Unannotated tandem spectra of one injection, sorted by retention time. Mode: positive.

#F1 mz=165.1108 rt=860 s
Large [25-100%]: [124.086 165.112]
Small [0-25%]: [79.054 110.067 119.972 122.061 125.077 125.095 129.969 137.988 145.950 147.091 148.092 149.082]

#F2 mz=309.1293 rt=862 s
Large [25-100%]: [309.131]
Small [0-25%]: [80.944 90.976 140.077 140.901 176.003 176.121 185.884 186.101 242.839 268.302 273.061 281.140 307.096]

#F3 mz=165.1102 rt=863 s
Large [25-100%]: [165.112]
Small [0-25%]: [82.066 119.972 123.104 124.079 125.101 134.958 135.087 148.010 148.087 149.072 149.083]

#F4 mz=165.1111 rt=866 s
Large [25-100%]: [124.086 125.080 165.109]
Small [0-25%]: [108.047 120.981 121.089 123.081 123.095 136.108 137.109 141.068 147.078 147.094 156.119]

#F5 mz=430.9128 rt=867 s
Large [25-100%]: [90.977 158.962 226.949 294.938]
Small [0-25%]: [123.939 160.035 162.902 166.090 177.038 240.979 244.995 368.877 428.351 429.149]

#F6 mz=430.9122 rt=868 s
Large [25-100%]: [90.977 158.963 226.948]
Small [0-25%]: [138.055 156.951 180.865 184.890 225.946 226.894 294.935 295.944 320.875 335.051 364.857]

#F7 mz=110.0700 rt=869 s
Large [25-100%]: [106.011 110.070]
Small [0-25%]: [81.042 88.004 97.002 99.009 99.998]

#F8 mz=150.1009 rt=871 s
Large [25-100%]: [80.945 150.101]
Small [0-25%]: [82.948 107.070 109.075 110.059 110.083 111.087 126.061 133.073 134.078]

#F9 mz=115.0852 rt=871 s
Large [25-100%]: [115.084]
Small [0-25%]: [111.514]

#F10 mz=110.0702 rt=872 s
Large [25-100%]: [110.070]
Small [0-25%]: [88.004 89.001 93.042 95.053 97.008 98.010 106.012]

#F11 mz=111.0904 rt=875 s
Large [25-100%]: [111.090]
Small [0-25%]: [79.000 88.004 93.040 97.009 98.008 99.003 100.015 101.011 105.857 106.014 107.008 108.009 109.018]

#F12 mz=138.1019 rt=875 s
Large [25-100%]: [138.100]
Small [0-25%]: [81.069 82.063 97.075 120.052 121.075 122.073]

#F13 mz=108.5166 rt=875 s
Large [25-100%]: [80.939 98.944]

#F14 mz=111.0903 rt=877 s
Large [25-100%]: [97.008 111.091]
Small [0-25%]: [78.996 88.003 89.001 96.008 98.003 99.995 100.013 100.081 106.014 107.014 108.014 109.016]

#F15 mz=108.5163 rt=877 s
Large [25-100%]: [86.505 88.003]

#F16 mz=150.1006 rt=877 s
Large [25-100%]: [150.101]
Small [0-25%]: [90.977 110.076 123.098 134.062 138.978 144.980]

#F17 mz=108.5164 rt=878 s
Large [25-100%]: [98.013]
Small [0-25%]: [76.932 89.953 97.009 107.004]

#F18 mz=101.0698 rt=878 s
Large [25-100%]: [101.069]
Small [0-25%]: [88.024 89.000 92.003 98.007]

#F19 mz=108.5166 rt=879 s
Large [25-100%]: [96.009 98.013]
Small [0-25%]: [77.999 87.004 88.007 89.008 89.044 89.951 96.931 97.009 98.075 99.949 101.010]

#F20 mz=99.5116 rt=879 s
Large [25-100%]: [88.003 97.009]
Small [0-25%]: [74.939 75.947 78.999 87.003 89.004 91.008 96.009 98.008]

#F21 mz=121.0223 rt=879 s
Large [25-100%]: [97.008 97.029 98.010 98.952 99.950 100.033 101.938 102.969 111.040 112.965 115.961 118.018 118.965 121.023]

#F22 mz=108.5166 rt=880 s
Large [25-100%]: [87.004 96.009 98.012 106.013]
Small [0-25%]: [77.997 82.007 91.010 95.011 95.030 97.008 97.029 100.014 101.010 105.015]

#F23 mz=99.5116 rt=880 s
Large [25-100%]: [88.004 97.008]
Small [0-25%]: [74.936 79.018 84.001 87.003 88.027 88.999 92.948 96.010 96.973 98.009]

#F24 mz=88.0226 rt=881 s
Large [25-100%]: [78.002 79.016 86.004]

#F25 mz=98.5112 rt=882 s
Large [25-100%]: [87.004 96.008]
Small [0-25%]: [77.999 86.007 86.024 86.983 88.001 90.943 94.923 95.006 95.031 96.129 97.008]

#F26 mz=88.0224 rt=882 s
Large [25-100%]: [77.997 86.005 86.103]

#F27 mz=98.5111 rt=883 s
Large [25-100%]: [87.003 96.008]
Small [0-25%]: [77.998 85.993 86.006 86.026 88.004 88.952 90.944 94.938 95.010 97.008]

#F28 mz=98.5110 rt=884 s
Large [25-100%]: [87.003 96.008]
Small [0-25%]: [77.997 86.005 90.946 95.013 95.930 97.009]

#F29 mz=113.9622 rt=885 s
Large [25-100%]: [90.947 113.962]
Small [0-25%]: [84.957 88.023 89.999 91.947 93.954 99.006 100.942 102.955 108.013 108.957 111.016 111.967]

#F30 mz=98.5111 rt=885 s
Large [25-100%]: [87.003 96.008]
Small [0-25%]: [77.997 82.996 86.005 90.945 97.007]

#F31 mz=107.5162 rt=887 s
Large [25-100%]: [86.006 95.012 96.010 98.013]
Small [0-25%]: [75.005 87.005 101.948 104.015 104.035]

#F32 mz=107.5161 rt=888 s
Large [25-100%]: [86.007 89.997 93.017 95.010 98.009 104.029]
Small [0-25%]: [84.008 97.007]

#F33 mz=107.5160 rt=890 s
Large [25-100%]: [86.007 95.011]
Small [0-25%]: [77.997 78.994 86.999 88.952 96.006 97.005 98.907]

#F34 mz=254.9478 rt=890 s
Large [25-100%]: [212.964 213.924 231.930 254.945]
Small [0-25%]: [84.960 133.971 169.934 176.971 185.924 201.929 226.955 238.918 241.921 250.942]

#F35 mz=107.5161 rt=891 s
Large [25-100%]: [86.006 87.004 88.932 98.019]
Small [0-25%]: [95.935 99.009]

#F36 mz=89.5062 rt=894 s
Large [25-100%]: [87.003]
Small [0-25%]: [78.000 86.006]

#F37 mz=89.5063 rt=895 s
Large [25-100%]: [87.003]
Small [0-25%]: [77.997]

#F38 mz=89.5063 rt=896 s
Large [25-100%]: [87.004]
Small [0-25%]: [77.998 86.006]

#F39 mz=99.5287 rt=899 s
Large [25-100%]: [87.003 90.946 96.008]
Small [0-25%]: [74.938 77.999 79.017 81.936 82.996 86.006 91.945 95.952 97.012 97.948 98.008]

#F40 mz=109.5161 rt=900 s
Large [25-100%]: [87.003 96.009]
Small [0-25%]: [77.999 78.996 86.006 88.005 90.946 95.011 97.949 98.016 99.012 99.945 105.011 107.011]

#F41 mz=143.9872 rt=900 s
Large [25-100%]: [84.960 97.965 113.962 114.966 131.972]
Small [0-25%]: [74.937 92.026 115.978 117.980 118.940 122.016 132.974 138.991 140.025]

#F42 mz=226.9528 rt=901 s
Large [25-100%]: [118.944 142.962 163.940 181.951 184.969 186.954 204.962]
Small [0-25%]: [90.945 91.061 114.969 128.948 159.969 175.034 179.957]

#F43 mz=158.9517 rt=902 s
Large [25-100%]: [90.946 97.968 106.990 113.960 114.969 125.000 128.949 135.943 146.960 153.954]
Small [0-25%]: [89.939 117.932 118.943 141.956]

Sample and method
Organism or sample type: Citrus sinensis
Acquired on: maXis 4G
Preparation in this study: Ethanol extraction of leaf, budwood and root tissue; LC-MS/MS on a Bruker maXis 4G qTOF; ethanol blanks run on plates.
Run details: disease rating: 3; setting: orchard grove; extract: ethanol; strain: Temple scion; genotype: rootstock Cleopatra Mandarin; material: Leaf
Title: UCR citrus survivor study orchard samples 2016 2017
